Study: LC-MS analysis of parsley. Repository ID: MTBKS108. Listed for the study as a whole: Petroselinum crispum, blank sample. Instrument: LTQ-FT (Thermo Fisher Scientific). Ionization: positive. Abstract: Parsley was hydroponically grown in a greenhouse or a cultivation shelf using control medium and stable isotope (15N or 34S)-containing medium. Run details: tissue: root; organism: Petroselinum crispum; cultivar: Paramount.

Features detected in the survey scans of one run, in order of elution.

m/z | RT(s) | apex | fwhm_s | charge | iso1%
772.3440 | 2979 | 2.8e4 | 46 | - | -
885.3268 | 2982 | 1.5e5 | 20 | 1 | 50
819.2864 | 2982 | 5.8e4 | 20 | - | -
541.2398 | 2982 | 3.3e4 | 30 | - | -
1054.3671 | 2982 | 1.8e4 | 46 | - | -
543.1877 | 2982 | 1.5e4 | 50 | - | -
553.1545 | 2986 | 5.5e4 | 19 | - | -
473.0668 | 2986 | 4.7e4 | 15 | - | -
880.3405 | 2986 | 4.0e4 | 27 | - | -
448.1606 | 2986 | 3.4e4 | 32 | - | -
507.1638 | 2986 | 3.2e4 | 15 | - | -
884.3252 | 2986 | 2.9e4 | 19 | - | -
313.0918 | 2986 | 1.7e4 | 30 | - | -
681.3175 | 2986 | 1.5e4 | 25 | - | -
649.2056 | 2986 | 1.4e4 | 15 | - | -
697.2413 | 2989 | 3.0e4 | 29 | - | -
657.2506 | 2994 | 6.2e4 | 15 | - | -
747.0780 | 2994 | 2.7e4 | 24 | - | -
874.2908 | 2994 | 2.2e4 | 15 | - | -
518.8362 | 2994 | 2.0e4 | 81 | - | -
875.2883 | 2998 | 9.5e4 | 26 | 1 | 51
439.1554 | 2998 | 6.8e4 | 24 | - | -
877.2988 | 2998 | 4.6e4 | 30 | - | -
131.0468 | 2998 | 1.5e4 | 104 | - | -
614.0564 | 3001 | 4.2e4 | 14 | - | -
357.1318 | 3001 | 1.6e4 | 16 | - | -
767.1658 | 3005 | 1.2e5 | 46 | 1 | 32
705.2512 | 3005 | 9.5e4 | 20 | - | -
560.3205 | 3005 | 2.8e4 | 58 | - | -
1127.6501 | 3008 | 2.3e4 | 35 | - | -
573.2520 | 3013 | 1.5e5 | 19 | - | -
425.0924 | 3013 | 2.8e4 | 31 | - | -
769.2005 | 3019 | 1.2e5 | 19 | - | -
587.2494 | 3019 | 4.0e4 | 19 | - | -
253.0853 | 3019 | 1.8e4 | 86 | - | -
610.5648 | 3019 | 1.5e4 | 46 | - | -
681.1606 | 3024 | 2.9e4 | 24 | - | -
518.0950 | 3029 | 1.4e4 | 28 | - | -
607.2004 | 3033 | 2.7e4 | 17 | - | -
614.7412 | 3036 | 3.1e4 | 105 | - | -
